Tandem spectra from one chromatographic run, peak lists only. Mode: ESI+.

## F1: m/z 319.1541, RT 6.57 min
m/e,Int.
319.1528,999
273.1484,466
259.1330,641
259.0972,432
245.1171,377
241.1219,485
231.1383,465
231.1008,405
227.1058,433
217.1227,415
213.1273,651
213.0909,450
203.1067,397
199.1119,708
185.1325,360
185.0962,449
173.0965,404
171.1169,500
171.0809,429
157.1013,550
145.1013,419
119.0859,378

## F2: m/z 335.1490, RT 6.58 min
m/e,Int.
335.1474,999
275.1281,473
261.0847,460
257.1170,498
243.1378,350
243.1024,344
229.1223,652
229.0952,345
215.1059,647
201.1266,358
201.0906,456
201.0656,505
197.0964,343
187.1115,456
187.0749,394
173.0961,543
171.1168,339
161.0961,367
159.1171,370
159.0804,352
157.1016,363
119.0858,420

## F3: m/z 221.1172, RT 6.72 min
m/e,Int.
221.1154,879
203.1066,284
193.1205,174
189.0911,294
179.1069,223
175.1120,337
175.0752,157
161.1322,275
161.0961,999
161.0595,359
151.0757,331
147.1171,354
147.0804,427
143.0858,218
139.0392,260
137.0603,146
135.0799,148
133.1013,689
133.0650,289
119.0859,610
107.0858,176
105.0703,456

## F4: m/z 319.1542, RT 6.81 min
m/e,Int.
319.1530,999
301.1798,341
301.1421,367
259.1326,642
259.0963,410
245.1167,384
241.1218,547
231.1379,353
231.1005,354
227.1069,389
213.1273,597
213.0916,426
203.1070,357
199.1119,610
199.0756,363
185.1325,422
185.0963,537
171.1170,501
157.1011,524
145.1017,350
143.0858,413
131.0856,347

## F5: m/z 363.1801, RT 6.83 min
m/e,Int.
303.1593,844
303.1222,722
285.1489,999
271.1327,749
257.1502,780
257.1172,863
243.1375,845
243.1020,702
229.1224,805
225.1273,761
215.1072,975
211.1122,681
201.0916,642
199.1132,655
187.1120,650
183.1171,670
173.0960,916
171.1169,706
159.1167,643
157.1013,842
119.0858,636
107.0856,661

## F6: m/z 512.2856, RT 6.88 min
m/e,Int.
512.2818,83
373.2009,58
345.2071,31
311.1654,26
283.1695,50
225.1114,49
187.1118,23
181.1221,110
109.1015,24
109.0650,21
107.0856,29
74.0971,999
73.0290,34
57.0706,106

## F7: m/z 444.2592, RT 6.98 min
m/e,Int.
421.0604,151
335.1112,22
303.3125,22
303.1245,26
247.0970,26
227.1065,24
205.0850,23
175.1115,23
135.0808,20
133.1018,28
74.0970,999
57.0706,113

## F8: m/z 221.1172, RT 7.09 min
m/e,Int.
221.1160,648
203.1069,173
189.0913,201
179.1064,185
177.1274,152
175.1117,256
175.0753,181
161.1320,171
161.0961,999
161.0598,474
147.1167,219
147.0804,337
143.0855,188
137.0600,130
133.1013,726
133.0651,285
119.0858,491
109.0652,141
107.0857,144
105.0703,388
91.0543,170
69.0341,392

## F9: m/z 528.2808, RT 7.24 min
m/e,Int.
229.1433,158
121.0648,30
85.0289,21
74.0970,999
59.0501,29
57.0706,105

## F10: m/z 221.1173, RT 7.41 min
m/e,Int.
221.1152,665
203.1067,223
203.0708,177
193.1220,271
189.0910,246
179.1070,207
175.1481,213
175.1118,371
161.1320,344
161.0961,999
161.0598,599
151.0751,187
147.1167,356
147.0807,433
143.0857,177
133.1013,660
133.0647,231
119.0858,543
107.0856,179
105.0703,421
85.0288,242
59.0498,251

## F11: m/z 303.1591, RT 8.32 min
m/e,Int.
303.1580,999
285.1479,322
257.1534,300
243.1377,571
243.1026,459
229.1224,375
225.1269,304
215.1427,290
215.1073,406
201.1268,300
201.0909,298
197.0966,320
187.1123,285
183.1169,440
173.0962,333
171.1168,282
169.1012,301
159.1171,300
159.0803,269
157.1013,306
143.0855,281
119.0858,269

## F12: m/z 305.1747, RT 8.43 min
m/e,Int.
305.1732,999
287.1640,235
245.1544,345
245.1170,521
231.1383,243
231.0999,260
227.1428,226
227.1071,331
217.1215,275
213.1275,229
213.0907,224
203.1070,346
199.1111,280
185.1326,269
185.0956,319
175.1112,232
171.1174,398
161.0958,237
157.1014,346
121.1013,227
105.0699,249
93.0701,230

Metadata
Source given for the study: environmental samples
Mass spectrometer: Q Exactive HF
Preparation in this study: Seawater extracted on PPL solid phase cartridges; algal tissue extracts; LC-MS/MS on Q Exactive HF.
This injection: extract: PPL solid phase extraction; water position: Mid_water; material: seawater dissolved organic matter; setting: kelp forest site 2
Project: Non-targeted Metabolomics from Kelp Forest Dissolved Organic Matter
